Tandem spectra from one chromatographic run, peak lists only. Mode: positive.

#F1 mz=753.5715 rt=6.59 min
1. 282.2767 [13%]
2. 313.2742 [100%]
3. 314.2749 [17%]
4. 361.2738 [10%]
5. 362.2761 [4%]
6. 382.2688 [4%]
7. 392.2916 [3%]
8. 454.2947 [4%]

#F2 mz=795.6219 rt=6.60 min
1. 184.0743 [100%]
2. 185.0767 [5%]
3. 282.2768 [4%]
4. 496.3383 [53%]
5. 497.3405 [13%]

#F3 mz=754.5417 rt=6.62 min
1. 184.0722 [6%]
2. 200.1445 [3%]
3. 260.1982 [10%]
4. 268.2260 [10%]
5. 282.2763 [21%]
6. 300.2903 [4%]
7. 307.2997 [3%]
8. 313.2729 [21%]
9. 313.3220 [4%]
10. 339.2959 [4%]
11. 361.2726 [17%]
12. 362.2717 [5%]
13. 363.2825 [8%]
14. 364.2868 [4%]
15. 382.2675 [31%]
16. 383.2694 [5%]
17. 392.2920 [7%]
18. 467.3566 [6%]
19. 495.3530 [13%]
20. 613.5505 [3%]
21. 737.5244 [4%]
22. 754.5400 [100%]

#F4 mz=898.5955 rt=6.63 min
1. 282.2787 [100%]
2. 283.2807 [16%]
3. 284.2823 [6%]
4. 300.2877 [34%]
5. 301.2965 [7%]
6. 339.2821 [5%]
7. 611.8115 [3%]
8. 769.6241 [3%]
9. 854.5396 [3%]

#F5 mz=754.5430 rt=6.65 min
1. 97.1061 [10%]
2. 133.1041 [14%]
3. 155.0184 [10%]
4. 173.1295 [7%]
5. 184.0739 [45%]
6. 260.1942 [16%]
7. 268.2216 [10%]
8. 282.2787 [32%]
9. 300.2984 [11%]
10. 307.3005 [7%]
11. 313.2785 [14%]
12. 339.2825 [10%]
13. 361.2721 [33%]
14. 363.2840 [21%]
15. 364.2852 [8%]
16. 382.2682 [32%]
17. 383.2659 [10%]
18. 392.2961 [10%]
19. 467.3558 [21%]
20. 611.5552 [7%]
21. 678.3886 [8%]
22. 754.5403 [100%]

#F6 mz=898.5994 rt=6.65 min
1. 120.0833 [6%]
2. 138.0807 [8%]
3. 169.1295 [6%]
4. 184.0775 [13%]
5. 252.2701 [14%]
6. 282.2776 [100%]
7. 283.2797 [23%]
8. 298.1682 [6%]
9. 300.2849 [42%]
10. 301.2930 [6%]
11. 339.2886 [13%]
12. 357.2426 [6%]
13. 502.3121 [6%]
14. 530.3373 [8%]
15. 558.1655 [6%]
16. 576.2838 [6%]
17. 625.5102 [7%]
18. 641.2814 [7%]
19. 653.8827 [6%]
20. 684.3961 [6%]
21. 772.2981 [6%]
22. 850.8716 [6%]

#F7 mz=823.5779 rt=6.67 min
1. 121.1009 [6%]
2. 129.1051 [9%]
3. 169.1344 [5%]
4. 184.0744 [55%]
5. 253.2822 [5%]
6. 282.2782 [100%]
7. 283.2804 [17%]
8. 300.2865 [27%]
9. 339.2865 [57%]
10. 340.2938 [12%]
11. 341.2998 [6%]
12. 352.2879 [7%]
13. 459.1927 [5%]
14. 484.5927 [7%]
15. 508.2575 [7%]
16. 514.2756 [5%]
17. 524.2982 [5%]
18. 564.5515 [7%]
19. 715.6963 [5%]
20. 738.4329 [6%]
21. 793.4220 [6%]
22. 802.9794 [5%]

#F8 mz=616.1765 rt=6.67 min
1. 93.0724 [5%]
2. 121.1052 [10%]
3. 137.1347 [8%]
4. 138.0558 [26%]
5. 168.0704 [6%]
6. 173.0216 [5%]
7. 204.0911 [9%]
8. 244.0933 [6%]
9. 252.2762 [15%]
10. 264.2668 [30%]
11. 265.2651 [9%]
12. 282.2809 [63%]
13. 283.2852 [15%]
14. 284.2909 [6%]
15. 300.2992 [7%]
16. 339.2884 [28%]
17. 340.2923 [8%]
18. 475.2141 [6%]
19. 557.1613 [28%]
20. 558.1738 [22%]
21. 561.2092 [7%]
22. 616.1702 [100%]

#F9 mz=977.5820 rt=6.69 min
1. 313.2725 [32%]
2. 314.2734 [12%]
3. 339.2880 [21%]
4. 340.2898 [10%]
5. 436.2782 [22%]
6. 437.2878 [5%]
7. 454.2911 [100%]
8. 455.2922 [26%]
9. 456.2999 [5%]
10. 496.3398 [6%]
11. 524.2936 [6%]

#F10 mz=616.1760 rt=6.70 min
1. 98.0617 [4%]
2. 104.1103 [3%]
3. 138.0578 [12%]
4. 155.0088 [4%]
5. 168.0653 [7%]
6. 173.1718 [3%]
7. 191.1836 [5%]
8. 252.2651 [13%]
9. 264.2706 [14%]
10. 282.2785 [12%]
11. 290.2776 [5%]
12. 296.0779 [4%]
13. 302.3015 [4%]
14. 339.2877 [12%]
15. 414.9821 [4%]
16. 459.2463 [8%]
17. 465.0118 [4%]
18. 555.1767 [5%]
19. 557.1609 [29%]
20. 557.2163 [3%]
21. 584.2526 [4%]
22. 616.1711 [100%]

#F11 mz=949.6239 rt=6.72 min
1. 459.2514 [4%]
2. 496.3374 [100%]
3. 497.3445 [29%]
4. 518.3142 [22%]

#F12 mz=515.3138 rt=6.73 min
1. 104.1095 [32%]
2. 240.1020 [3%]
3. 313.2685 [6%]
4. 459.2463 [100%]
5. 460.2451 [8%]
6. 478.3218 [8%]
7. 485.7719 [6%]
8. 515.3066 [7%]

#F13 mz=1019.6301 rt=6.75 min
1. 104.1125 [9%]
2. 184.0750 [23%]
3. 265.2539 [4%]
4. 299.1343 [3%]
5. 339.2870 [11%]
6. 403.2230 [4%]
7. 459.2442 [4%]
8. 478.3203 [3%]
9. 496.3377 [100%]
10. 497.3376 [25%]
11. 518.3204 [19%]
12. 522.3505 [17%]
13. 524.2661 [5%]
14. 544.3322 [9%]
15. 554.7661 [3%]
16. 610.2189 [3%]
17. 720.5854 [8%]
18. 721.6109 [3%]
19. 923.5187 [4%]
20. 943.7733 [3%]
21. 1017.6849 [5%]
22. 1017.7571 [3%]

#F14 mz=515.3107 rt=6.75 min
1. 104.1103 [34%]
2. 146.9851 [17%]
3. 164.9922 [5%]
4. 168.0029 [4%]
5. 190.9602 [4%]
6. 258.1740 [4%]
7. 313.2659 [8%]
8. 321.2252 [5%]
9. 325.1636 [7%]
10. 328.2991 [4%]
11. 339.2880 [6%]
12. 410.2391 [4%]
13. 412.2542 [4%]
14. 459.2480 [100%]
15. 460.2425 [11%]
16. 475.2158 [7%]
17. 478.3228 [8%]
18. 479.2437 [5%]
19. 480.7303 [4%]
20. 486.2748 [6%]
21. 499.4822 [4%]
22. 512.4120 [8%]

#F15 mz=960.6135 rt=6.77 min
1. 339.2889 [100%]
2. 340.2905 [26%]
3. 341.2972 [6%]
4. 480.3062 [33%]
5. 481.3122 [13%]
6. 544.3330 [7%]

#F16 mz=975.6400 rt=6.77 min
1. 184.0766 [13%]
2. 339.2885 [7%]
3. 454.2932 [3%]
4. 478.3339 [4%]
5. 496.3378 [100%]
6. 497.3471 [25%]
7. 498.3400 [6%]
8. 502.2982 [4%]
9. 522.3511 [7%]
10. 523.3563 [4%]
11. 544.3358 [25%]

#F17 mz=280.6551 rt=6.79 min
1. 96.0841 [12%]
2. 104.1098 [14%]
3. 105.1111 [12%]
4. 123.0164 [9%]
5. 125.0034 [36%]
6. 131.0017 [17%]
7. 136.9360 [18%]
8. 137.0026 [11%]
9. 137.0944 [11%]
10. 172.9525 [12%]
11. 184.0748 [100%]
12. 187.0663 [11%]
13. 190.9670 [74%]
14. 210.9731 [14%]
15. 211.0584 [12%]
16. 216.9780 [22%]
17. 228.9780 [28%]
18. 235.9563 [10%]
19. 240.0980 [31%]
20. 246.9875 [22%]
21. 252.2704 [11%]
22. 261.2551 [11%]

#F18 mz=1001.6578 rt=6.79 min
1. 184.0740 [52%]
2. 185.0802 [4%]
3. 339.2899 [11%]
4. 480.3094 [4%]
5. 505.3461 [3%]
6. 522.3536 [100%]
7. 523.3575 [27%]
8. 524.3593 [8%]
9. 544.3358 [7%]

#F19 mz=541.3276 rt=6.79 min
1. 104.1095 [8%]
2. 146.9832 [42%]
3. 184.0757 [9%]
4. 240.0988 [6%]
5. 284.2931 [3%]
6. 302.3008 [5%]
7. 339.2887 [40%]
8. 340.2906 [6%]
9. 361.2650 [4%]
10. 475.2054 [4%]
11. 485.2645 [100%]
12. 486.2670 [11%]
13. 501.2234 [4%]
14. 511.8058 [3%]
15. 522.5172 [3%]
16. 532.8384 [3%]
17. 541.3309 [7%]

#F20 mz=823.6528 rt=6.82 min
1. 184.0749 [100%]
2. 185.0772 [6%]
3. 302.3067 [8%]
4. 339.2877 [6%]
5. 506.2842 [3%]
6. 522.3566 [59%]
7. 523.3589 [19%]
8. 524.3556 [4%]

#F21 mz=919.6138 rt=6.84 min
1. 105.1250 [4%]
2. 184.0746 [4%]
3. 284.2984 [4%]
4. 302.3044 [8%]
5. 339.2884 [32%]
6. 340.3005 [4%]
7. 397.2705 [21%]
8. 398.2766 [6%]
9. 419.2521 [5%]
10. 422.2981 [10%]
11. 423.3044 [7%]
12. 440.3121 [70%]
13. 441.3147 [6%]
14. 442.3284 [4%]
15. 462.3029 [11%]
16. 480.3071 [46%]
17. 481.3097 [23%]
18. 482.3065 [8%]
19. 482.3598 [100%]
20. 483.3643 [16%]
21. 504.3445 [5%]
22. 616.1753 [4%]

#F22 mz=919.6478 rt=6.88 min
1. 104.1091 [14%]
2. 339.2880 [18%]
3. 340.2900 [4%]
4. 438.2953 [16%]
5. 439.3000 [4%]
6. 480.3072 [26%]
7. 481.3106 [11%]
8. 482.2610 [3%]
9. 482.3582 [100%]
10. 483.3605 [31%]
11. 484.3668 [4%]

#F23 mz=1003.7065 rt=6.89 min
1. 104.1091 [5%]
2. 184.0766 [6%]
3. 438.3090 [3%]
4. 480.3422 [13%]
5. 481.3422 [5%]
6. 482.3583 [100%]
7. 483.3626 [28%]
8. 484.3603 [4%]
9. 504.3347 [4%]
10. 505.3468 [3%]
11. 522.3547 [89%]
12. 523.3545 [23%]
13. 524.3568 [6%]
14. 536.3751 [3%]
15. 545.3431 [4%]
16. 1001.6838 [9%]
17. 1003.7064 [36%]

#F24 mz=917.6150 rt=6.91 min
1. 104.1091 [7%]
2. 339.2872 [11%]
3. 438.2922 [6%]
4. 439.2942 [3%]
5. 480.3420 [100%]
6. 481.3460 [23%]
7. 482.2592 [7%]
8. 482.3564 [35%]
9. 483.3595 [12%]
10. 544.3432 [4%]
11. 655.5576 [3%]

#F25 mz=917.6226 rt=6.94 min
1. 198.0502 [11%]
2. 270.1884 [11%]
3. 339.2927 [37%]
4. 340.2894 [14%]
5. 438.2987 [36%]
6. 462.2943 [17%]
7. 464.2225 [11%]
8. 480.3397 [100%]
9. 481.3408 [40%]
10. 482.3605 [44%]
11. 483.3599 [11%]
12. 522.3541 [12%]
13. 523.3436 [19%]
14. 544.3304 [13%]
15. 640.7094 [15%]
16. 655.5638 [14%]
17. 656.5635 [15%]
18. 673.8437 [12%]
19. 846.4700 [16%]
20. 849.8781 [11%]
21. 873.5336 [12%]
22. 884.2683 [10%]

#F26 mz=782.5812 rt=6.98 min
1. 121.1035 [6%]
2. 184.0736 [100%]
3. 185.0763 [15%]
4. 337.2727 [5%]
5. 339.2828 [4%]
6. 361.2782 [5%]
7. 388.2896 [3%]
8. 389.3029 [11%]
9. 390.3241 [3%]
10. 392.2921 [4%]
11. 397.2789 [4%]
12. 550.2917 [3%]
13. 642.5890 [4%]
14. 643.5856 [3%]

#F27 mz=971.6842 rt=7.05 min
1. 104.1107 [7%]
2. 184.0764 [4%]
3. 464.3183 [6%]
4. 506.3555 [10%]
5. 508.2704 [6%]
6. 508.3750 [100%]
7. 509.3816 [25%]
8. 510.3548 [11%]
9. 530.3574 [4%]

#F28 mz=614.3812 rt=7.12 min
1. 138.0565 [15%]
2. 144.0763 [9%]
3. 168.0634 [30%]
4. 186.0748 [10%]
5. 204.0850 [23%]
6. 264.2647 [19%]
7. 265.2695 [17%]
8. 282.2776 [10%]
9. 300.2869 [13%]
10. 316.3195 [35%]
11. 341.3050 [100%]
12. 366.1406 [12%]
13. 421.2828 [12%]
14. 429.3246 [9%]
15. 490.4983 [11%]
16. 502.4962 [20%]
17. 503.5053 [10%]
18. 504.5175 [11%]
19. 520.5039 [33%]
20. 521.5057 [16%]
21. 583.3270 [14%]
22. 601.3332 [9%]

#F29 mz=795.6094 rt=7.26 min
1. 184.0742 [100%]
2. 185.0773 [5%]
3. 605.5462 [4%]
4. 606.5487 [20%]
5. 607.5560 [14%]
6. 608.5492 [3%]
7. 653.5494 [4%]
8. 795.6115 [4%]

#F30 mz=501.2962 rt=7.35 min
1. 341.3025 [13%]
2. 361.2753 [9%]
3. 443.2498 [11%]
4. 461.2634 [100%]
5. 462.2685 [3%]

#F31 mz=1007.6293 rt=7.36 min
1. 341.3030 [17%]
2. 342.3014 [3%]
3. 421.2724 [8%]
4. 464.3100 [19%]
5. 465.3232 [5%]
6. 482.3216 [100%]
7. 483.3265 [18%]
8. 484.3250 [6%]
9. 506.3613 [4%]
10. 524.3677 [82%]
11. 525.3732 [31%]
12. 526.2872 [13%]
13. 526.3738 [4%]

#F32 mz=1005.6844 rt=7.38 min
1. 184.0743 [3%]
2. 341.3032 [4%]
3. 482.3224 [13%]
4. 506.3582 [4%]
5. 524.3687 [100%]
6. 525.3720 [28%]
7. 526.3749 [4%]

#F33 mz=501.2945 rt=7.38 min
1. 135.1137 [5%]
2. 145.9951 [9%]
3. 153.1264 [5%]
4. 156.0834 [6%]
5. 171.1345 [7%]
6. 195.0011 [7%]
7. 203.1809 [5%]
8. 204.1357 [5%]
9. 267.2705 [4%]
10. 284.1861 [4%]
11. 296.1702 [4%]
12. 341.3113 [6%]
13. 342.3148 [4%]
14. 361.2726 [16%]
15. 363.2955 [7%]
16. 377.1853 [5%]
17. 381.2934 [4%]
18. 443.2480 [7%]
19. 461.2647 [100%]
20. 461.4191 [4%]
21. 462.2642 [7%]
22. 495.2356 [5%]

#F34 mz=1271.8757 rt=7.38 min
1. 173.0306 [4%]
2. 482.3206 [33%]
3. 483.3215 [8%]
4. 506.3633 [6%]
5. 524.3680 [100%]
6. 525.3731 [20%]
7. 526.3767 [5%]
8. 546.3499 [10%]
9. 605.5449 [5%]
10. 606.5443 [5%]
11. 607.7202 [5%]
12. 627.5203 [6%]
13. 746.5981 [15%]
14. 747.5980 [9%]
15. 764.5586 [6%]
16. 768.5782 [15%]
17. 769.5777 [5%]
18. 788.5961 [5%]
19. 788.6282 [5%]
20. 789.6004 [5%]
21. 790.5676 [5%]
22. 1269.9568 [21%]

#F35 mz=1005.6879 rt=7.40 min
1. 184.0748 [6%]
2. 464.3070 [4%]
3. 482.3247 [12%]
4. 506.3612 [4%]
5. 524.3704 [100%]
6. 525.3737 [34%]
7. 526.3706 [4%]
8. 546.3540 [4%]

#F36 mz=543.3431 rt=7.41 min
1. 86.1034 [3%]
2. 104.1104 [26%]
3. 137.1313 [3%]
4. 146.9810 [9%]
5. 254.9965 [4%]
6. 256.2621 [4%]
7. 266.2715 [3%]
8. 341.3068 [7%]
9. 443.2469 [3%]
10. 487.2782 [100%]
11. 488.2827 [14%]
12. 495.2278 [4%]
13. 506.3659 [7%]
14. 507.3633 [4%]
15. 523.5154 [3%]
16. 524.3704 [4%]
17. 534.2567 [4%]
18. 543.3400 [9%]

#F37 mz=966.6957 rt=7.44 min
1. 104.1083 [6%]
2. 147.1202 [5%]
3. 184.0764 [7%]
4. 214.1098 [5%]
5. 228.1711 [6%]
6. 242.1880 [7%]
7. 339.2901 [8%]
8. 359.2647 [18%]
9. 382.2817 [8%]
10. 467.3599 [8%]
11. 471.3115 [5%]
12. 495.3429 [16%]
13. 496.3485 [7%]
14. 546.3562 [5%]
15. 547.3508 [5%]
16. 564.5066 [5%]
17. 608.4348 [8%]
18. 731.3483 [4%]
19. 835.6053 [22%]
20. 836.5974 [11%]
21. 881.0394 [6%]
22. 966.6905 [100%]

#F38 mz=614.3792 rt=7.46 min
1. 86.1003 [16%]
2. 126.0565 [8%]
3. 138.0558 [100%]
4. 140.0593 [10%]
5. 144.0701 [10%]
6. 168.0669 [70%]
7. 186.0793 [23%]
8. 204.0870 [52%]
9. 233.1527 [11%]
10. 252.2649 [10%]
11. 264.2676 [82%]
12. 265.1081 [8%]
13. 265.2687 [24%]
14. 282.2755 [9%]
15. 366.1392 [25%]
16. 367.1493 [12%]
17. 381.3097 [9%]
18. 482.3630 [10%]
19. 502.5041 [15%]
20. 503.4900 [14%]
21. 520.5038 [46%]
22. 521.5060 [32%]

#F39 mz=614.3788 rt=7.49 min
1. 126.0564 [6%]
2. 138.0571 [80%]
3. 144.0673 [10%]
4. 168.0645 [52%]
5. 186.0772 [46%]
6. 204.0858 [67%]
7. 205.0885 [9%]
8. 252.2716 [9%]
9. 256.2621 [8%]
10. 264.2681 [100%]
11. 265.2704 [7%]
12. 282.2800 [10%]
13. 311.2376 [6%]
14. 355.3168 [13%]
15. 366.1404 [44%]
16. 384.1469 [6%]
17. 502.4905 [25%]
18. 503.4916 [11%]
19. 504.5113 [10%]
20. 520.5052 [51%]
21. 521.5021 [26%]
22. 522.5044 [13%]

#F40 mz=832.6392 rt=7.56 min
1. 104.1098 [8%]
2. 184.0743 [11%]
3. 473.2990 [24%]
4. 474.3002 [6%]
5. 532.3721 [100%]
6. 533.3752 [27%]
7. 534.3799 [6%]

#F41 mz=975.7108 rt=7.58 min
1. 104.1106 [5%]
2. 466.3297 [6%]
3. 508.3716 [22%]
4. 509.3755 [10%]
5. 510.2922 [4%]
6. 510.3892 [100%]
7. 511.3946 [32%]
8. 512.3945 [6%]

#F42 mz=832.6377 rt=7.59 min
1. 104.1085 [13%]
2. 184.0733 [90%]
3. 184.1264 [3%]
4. 185.0750 [5%]
5. 473.2962 [22%]
6. 474.2954 [7%]
7. 475.2980 [4%]
8. 488.2966 [5%]
9. 530.3556 [16%]
10. 531.3870 [4%]
11. 532.3698 [100%]
12. 533.3731 [30%]
13. 534.3798 [3%]
14. 828.6863 [4%]
15. 829.6685 [4%]
16. 830.7285 [3%]

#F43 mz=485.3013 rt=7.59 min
1. 104.1116 [4%]
2. 146.0011 [3%]
3. 176.9932 [15%]
4. 194.9999 [4%]
5. 270.9313 [3%]
6. 294.3087 [3%]
7. 295.3280 [3%]
8. 313.3254 [4%]
9. 341.3069 [6%]
10. 427.2601 [5%]
11. 430.2446 [4%]
12. 445.2682 [100%]

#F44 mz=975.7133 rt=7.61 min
1. 104.1091 [3%]
2. 466.3250 [8%]
3. 508.3731 [54%]
4. 509.3795 [15%]
5. 510.2918 [7%]
6. 510.3887 [100%]
7. 511.3937 [25%]
8. 512.3959 [4%]

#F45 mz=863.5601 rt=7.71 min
1. 109.1153 [8%]
2. 136.0800 [10%]
3. 184.0756 [30%]
4. 245.2313 [7%]
5. 247.2644 [7%]
6. 264.2682 [10%]
7. 265.2688 [8%]
8. 281.2338 [7%]
9. 339.2863 [14%]
10. 366.1308 [10%]
11. 367.2744 [7%]
12. 383.3589 [7%]
13. 492.3445 [14%]
14. 520.5056 [20%]
15. 601.5093 [30%]
16. 602.5117 [12%]
17. 603.5287 [100%]
18. 604.5338 [31%]
19. 604.5790 [10%]
20. 605.5466 [80%]
21. 606.5475 [33%]
22. 633.3580 [9%]

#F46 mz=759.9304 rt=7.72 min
1. 168.0673 [6%]
2. 184.0743 [100%]
3. 185.0764 [8%]
4. 186.0740 [4%]
5. 204.0882 [8%]
6. 264.2682 [9%]
7. 274.0920 [16%]
8. 292.1048 [8%]
9. 337.2697 [4%]
10. 338.2759 [3%]
11. 339.2864 [5%]
12. 366.1357 [16%]
13. 420.3147 [3%]
14. 502.4912 [4%]
15. 520.5134 [9%]
16. 521.5148 [3%]
17. 577.5231 [10%]
18. 615.5663 [4%]
19. 617.5895 [5%]
20. 657.2346 [6%]
21. 756.5562 [5%]
22. 757.5524 [5%]

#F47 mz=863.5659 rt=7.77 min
1. 144.0566 [10%]
2. 149.1340 [10%]
3. 184.0726 [31%]
4. 264.2684 [12%]
5. 265.2541 [21%]
6. 282.2746 [9%]
7. 340.2961 [9%]
8. 492.2448 [9%]
9. 507.2119 [10%]
10. 520.5114 [22%]
11. 521.5173 [13%]
12. 601.5092 [40%]
13. 601.7999 [12%]
14. 602.5101 [17%]
15. 603.5308 [100%]
16. 603.6108 [11%]
17. 604.5345 [65%]
18. 605.5464 [90%]
19. 606.5541 [14%]
20. 724.6653 [9%]
21. 772.0841 [12%]
22. 859.5281 [9%]

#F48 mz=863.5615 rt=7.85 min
1. 155.1171 [6%]
2. 163.1485 [6%]
3. 184.0739 [48%]
4. 185.0752 [8%]
5. 199.1061 [7%]
6. 264.2651 [10%]
7. 265.2504 [12%]
8. 288.2317 [6%]
9. 317.2264 [6%]
10. 342.3115 [7%]
11. 343.2447 [9%]
12. 350.1763 [7%]
13. 520.5149 [36%]
14. 562.4982 [6%]
15. 601.5129 [50%]
16. 602.5276 [9%]
17. 603.5334 [100%]
18. 604.5377 [25%]
19. 605.5472 [75%]
20. 606.5540 [14%]
21. 859.6057 [7%]
22. 860.5200 [7%]

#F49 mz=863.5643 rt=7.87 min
1. 95.0885 [15%]
2. 119.0863 [8%]
3. 137.0593 [8%]
4. 151.1382 [8%]
5. 163.0863 [8%]
6. 184.0759 [47%]
7. 186.0795 [17%]
8. 264.2667 [29%]
9. 265.2577 [12%]
10. 282.2789 [9%]
11. 340.2990 [9%]
12. 340.3517 [9%]
13. 502.4984 [9%]
14. 520.4998 [22%]
15. 600.4935 [8%]
16. 601.5158 [22%]
17. 602.5291 [12%]
18. 603.5314 [100%]
19. 604.5424 [50%]
20. 605.5449 [70%]
21. 606.5481 [18%]
22. 746.5009 [10%]

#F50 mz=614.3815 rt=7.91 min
1. 126.0574 [9%]
2. 138.0566 [100%]
3. 139.0597 [11%]
4. 144.0666 [9%]
5. 168.0670 [48%]
6. 186.0770 [23%]
7. 204.0871 [44%]
8. 252.2672 [10%]
9. 253.2701 [4%]
10. 256.2622 [3%]
11. 264.2685 [77%]
12. 265.2715 [16%]
13. 282.2786 [13%]
14. 366.1382 [18%]
15. 490.4907 [3%]
16. 502.4966 [22%]
17. 503.4994 [9%]
18. 504.5080 [7%]
19. 520.5073 [47%]
20. 521.5105 [18%]
21. 522.5197 [5%]

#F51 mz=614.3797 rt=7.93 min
1. 126.0592 [8%]
2. 138.0568 [100%]
3. 139.0631 [7%]
4. 144.0667 [10%]
5. 168.0673 [68%]
6. 169.0705 [4%]
7. 186.0764 [25%]
8. 204.0872 [57%]
9. 205.0895 [4%]
10. 252.2658 [6%]
11. 264.2686 [93%]
12. 265.2731 [18%]
13. 282.2785 [12%]
14. 366.1379 [29%]
15. 367.1411 [5%]
16. 490.4944 [5%]
17. 502.4958 [17%]
18. 503.4982 [9%]
19. 504.5060 [6%]
20. 505.5182 [5%]
21. 520.5039 [58%]
22. 521.5089 [30%]

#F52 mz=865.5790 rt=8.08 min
1. 95.0878 [8%]
2. 113.1364 [7%]
3. 121.1090 [10%]
4. 122.0355 [9%]
5. 127.1499 [6%]
6. 184.0749 [34%]
7. 250.0839 [7%]
8. 264.2719 [11%]
9. 265.2632 [11%]
10. 284.0256 [7%]
11. 339.2893 [8%]
12. 520.5081 [12%]
13. 521.5142 [14%]
14. 601.5222 [14%]
15. 602.5173 [23%]
16. 603.5302 [56%]
17. 604.5355 [55%]
18. 605.5482 [100%]
19. 606.5590 [19%]
20. 607.5676 [7%]
21. 845.5765 [7%]
22. 863.5868 [6%]

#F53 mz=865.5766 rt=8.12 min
1. 101.0621 [7%]
2. 124.1275 [7%]
3. 125.0836 [8%]
4. 165.1761 [7%]
5. 168.0748 [9%]
6. 184.0743 [50%]
7. 185.0789 [14%]
8. 204.0884 [12%]
9. 264.2755 [18%]
10. 266.2600 [14%]
11. 284.0251 [7%]
12. 323.1303 [7%]
13. 341.3000 [15%]
14. 364.2872 [9%]
15. 502.5044 [7%]
16. 520.5109 [13%]
17. 601.5306 [24%]
18. 603.5349 [82%]
19. 604.5363 [46%]
20. 604.5937 [7%]
21. 605.5469 [100%]
22. 606.5612 [36%]

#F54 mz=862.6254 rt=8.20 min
1. 157.0862 [5%]
2. 184.0753 [53%]
3. 185.0779 [10%]
4. 264.2675 [9%]
5. 265.2465 [12%]
6. 342.3023 [9%]
7. 426.2814 [5%]
8. 474.3627 [8%]
9. 520.5152 [7%]
10. 521.4891 [7%]
11. 585.3663 [6%]
12. 588.5564 [6%]
13. 601.5212 [33%]
14. 602.5212 [30%]
15. 603.5352 [100%]
16. 604.5402 [32%]
17. 604.6083 [6%]
18. 605.5460 [60%]
19. 606.5626 [6%]
20. 808.4533 [6%]
21. 858.5975 [5%]
22. 862.6229 [8%]

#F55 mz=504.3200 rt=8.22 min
1. 83.0548 [8%]
2. 99.0466 [5%]
3. 119.0872 [6%]
4. 123.0797 [5%]
5. 125.0639 [5%]
6. 170.1023 [6%]
7. 193.0931 [6%]
8. 203.1739 [8%]
9. 217.1676 [5%]
10. 245.1062 [5%]
11. 263.0439 [21%]
12. 293.2578 [6%]
13. 319.1082 [74%]
14. 320.1128 [14%]
15. 332.2249 [6%]
16. 334.3481 [4%]
17. 375.1681 [100%]
18. 376.1708 [44%]
19. 377.1734 [10%]
20. 393.1812 [8%]
21. 431.2328 [26%]
22. 487.3005 [7%]

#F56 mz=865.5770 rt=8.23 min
1. 95.0840 [9%]
2. 143.0698 [9%]
3. 184.0751 [63%]
4. 186.0811 [9%]
5. 264.2670 [11%]
6. 265.2537 [9%]
7. 282.1415 [11%]
8. 327.9713 [10%]
9. 341.2991 [11%]
10. 389.3062 [9%]
11. 445.2575 [9%]
12. 509.2766 [10%]
13. 520.4669 [13%]
14. 601.5096 [24%]
15. 602.5204 [19%]
16. 603.5349 [100%]
17. 604.5342 [46%]
18. 605.5480 [86%]
19. 606.5477 [29%]
20. 607.5584 [12%]
21. 861.5065 [9%]
22. 862.6251 [11%]

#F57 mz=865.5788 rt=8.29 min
1. 149.1325 [10%]
2. 184.0738 [88%]
3. 238.0822 [9%]
4. 264.2679 [8%]
5. 283.1088 [8%]
6. 283.2914 [8%]
7. 294.0585 [8%]
8. 367.1318 [8%]
9. 474.3722 [9%]
10. 489.1935 [8%]
11. 520.5035 [15%]
12. 601.5119 [18%]
13. 602.5243 [20%]
14. 603.5369 [100%]
15. 604.5429 [41%]
16. 605.5506 [88%]
17. 606.5574 [54%]
18. 607.5504 [11%]
19. 679.5732 [8%]
20. 685.6116 [8%]
21. 757.9611 [11%]
22. 862.6547 [10%]

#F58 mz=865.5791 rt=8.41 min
1. 111.0812 [6%]
2. 162.9566 [6%]
3. 184.0735 [63%]
4. 184.1288 [8%]
5. 185.0770 [11%]
6. 262.0471 [6%]
7. 265.2854 [6%]
8. 267.2589 [6%]
9. 268.2701 [8%]
10. 273.2588 [7%]
11. 362.2817 [6%]
12. 428.3408 [9%]
13. 601.5353 [21%]
14. 601.6890 [6%]
15. 602.5178 [9%]
16. 603.5318 [100%]
17. 604.5327 [20%]
18. 605.5504 [49%]
19. 606.5620 [23%]
20. 770.4940 [6%]
21. 862.6341 [8%]
22. 863.6416 [6%]

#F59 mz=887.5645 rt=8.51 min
1. 81.0399 [4%]
2. 95.0900 [4%]
3. 96.0583 [4%]
4. 107.0911 [5%]
5. 184.0733 [60%]
6. 185.0799 [5%]
7. 203.1753 [4%]
8. 229.1604 [4%]
9. 267.2654 [4%]
10. 269.2251 [4%]
11. 283.0194 [25%]
12. 341.3014 [44%]
13. 342.3112 [11%]
14. 428.3719 [4%]
15. 625.5193 [11%]
16. 627.5322 [100%]
17. 628.5406 [24%]
18. 629.5460 [27%]
19. 630.5471 [10%]
20. 631.5620 [5%]
21. 679.5521 [5%]
22. 884.7446 [6%]

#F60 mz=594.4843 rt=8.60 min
1. 98.9856 [5%]
2. 104.1098 [62%]
3. 105.1106 [10%]
4. 125.0040 [17%]
5. 126.0044 [4%]
6. 144.0113 [5%]
7. 146.9958 [7%]
8. 181.0459 [5%]
9. 184.0733 [100%]
10. 197.0452 [5%]
11. 211.1103 [5%]
12. 271.1796 [3%]
13. 296.1559 [5%]
14. 309.1282 [3%]
15. 311.1850 [4%]
16. 321.2399 [4%]
17. 355.2054 [5%]
18. 395.2098 [3%]
19. 403.2802 [5%]
20. 437.2208 [4%]
21. 591.3680 [5%]
22. 594.4797 [52%]

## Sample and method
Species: Homo sapiens
Acquired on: maXis
Method: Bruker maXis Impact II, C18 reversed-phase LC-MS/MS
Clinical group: cystic fibrosis
Extract: ethyl acetate and methanol
Material: sputum
Title: Longitudinal CF Sputum Samples
Keywords: Cystic Fibrosis
Accession: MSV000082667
